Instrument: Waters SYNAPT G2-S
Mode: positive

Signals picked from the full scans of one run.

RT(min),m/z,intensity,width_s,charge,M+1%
7.64,449.118,4.8e2,6,-,-
7.64,233.114,4.4e2,8,-,-
7.64,410.191,3.8e2,7,-,-
7.66,283.041,1.8e3,8,-,-
7.66,295.129,1.6e3,6,-,-
7.66,170.081,1.4e3,10,-,-
7.66,304.141,1.0e3,10,-,-
7.66,216.086,7.5e2,9,-,-
7.66,198.076,7.0e2,16,-,-
7.66,253.117,5.5e2,10,-,-
7.66,259.141,4.9e2,11,-,-
7.66,240.086,4.6e2,21,-,-
7.66,724.338,4.1e2,4,-,-
7.66,251.104,4.1e2,10,-,-
7.66,687.208,4.0e2,6,-,-
7.66,187.108,3.8e2,8,-,-
7.66,420.179,3.8e2,9,-,-
7.68,360.201,1.3e3,9,1,25
7.68,471.208,1.2e3,9,-,-
7.68,260.150,9.5e2,6,-,-
7.68,297.107,9.3e2,8,-,-
7.68,304.139,8.1e2,10,-,-
7.68,313.052,6.3e2,7,-,-
7.68,336.163,5.6e2,15,-,-
7.68,224.093,5.4e2,14,-,-
7.68,247.130,5.0e2,11,-,-
7.68,180.065,4.6e2,7,-,-
7.68,164.037,4.3e2,4,-,-
7.68,291.068,4.2e2,6,-,-
7.70,238.069,1.4e3,7,-,-
7.70,271.129,1.3e3,10,-,-
7.70,101.060,1.1e3,6,-,-
7.70,168.066,9.5e2,7,-,-
7.70,496.164,8.2e2,8,-,-
7.70,451.252,6.0e2,10,-,-
7.70,299.148,5.5e2,13,-,-
7.70,314.172,5.2e2,7,-,-
7.71,327.095,1.7e3,6,-,-
7.71,760.219,1.6e3,67,-,-
7.71,184.097,1.0e3,10,-,-
7.71,380.152,8.4e2,10,-,-
7.71,316.175,7.6e2,5,-,-
7.71,284.053,7.0e2,9,-,-
7.71,467.249,5.2e2,6,-,-
7.71,174.039,4.5e2,6,-,-
7.71,317.062,3.8e2,6,-,-
7.73,268.079,1.1e3,8,-,-
7.73,322.148,5.3e2,20,-,-
7.73,269.151,4.6e2,11,-,-
7.73,194.081,4.3e2,26,-,-
7.75,311.122,1.7e3,12,1,16
7.75,156.065,9.2e2,35,-,-
7.75,362.217,8.5e2,6,-,-
7.75,272.112,7.0e2,4,-,-
7.75,244.129,5.7e2,6,-,-
7.75,453.235,4.7e2,8,-,-
7.76,302.160,9.8e2,9,-,-
7.76,211.071,7.0e2,9,-,-
7.76,323.122,5.7e2,9,-,-
7.76,299.108,5.1e2,13,-,-
7.76,224.103,5.0e2,16,-,-
7.76,339.094,4.9e2,7,-,-
7.76,325.138,4.5e2,26,-,-
7.78,290.087,1.0e3,10,-,-
7.78,160.039,6.8e2,7,-,-
7.78,201.066,6.0e2,5,-,-
7.78,188.035,5.9e2,7,-,-
7.78,348.090,4.0e2,8,-,-
7.78,364.065,3.8e2,6,-,-
7.80,404.059,1.6e3,6,1,20
7.80,291.154,1.5e3,8,1,30
7.80,211.058,1.5e3,6,-,-
7.80,176.092,1.4e3,9,-,-
7.80,420.032,1.2e3,7,-,-
7.80,178.049,9.2e2,9,-,-
7.80,686.192,8.9e2,13,-,-
7.80,259.092,7.5e2,14,-,-
7.80,310.165,7.1e2,7,-,-
7.80,216.098,6.6e2,7,-,-
7.80,265.085,5.4e2,10,-,-
7.80,353.169,3.9e2,14,-,-
7.83,190.107,1.3e3,10,-,-
7.83,340.062,1.2e3,5,-,-
7.83,305.077,1.0e3,8,-,-
7.83,425.239,9.9e2,6,-,-
7.83,455.248,6.8e2,6,-,-
7.83,279.093,6.4e2,32,-,-
7.83,178.051,6.3e2,8,-,-
7.83,688.198,4.8e2,31,-,-
7.83,158.081,4.7e2,21,-,-
7.83,311.161,4.5e2,11,-,-
7.84,215.139,7.2e2,6,-,-
7.84,212.103,5.9e2,9,-,-
7.84,260.111,4.8e2,9,-,-
7.86,312.155,8.6e2,29,-,-
7.86,162.022,6.8e2,9,-,-
7.86,487.504,5.0e2,14,-,-
7.86,234.095,5.0e2,17,-,-
7.86,365.142,4.9e2,21,-,-
7.86,257.113,4.5e2,7,-,-
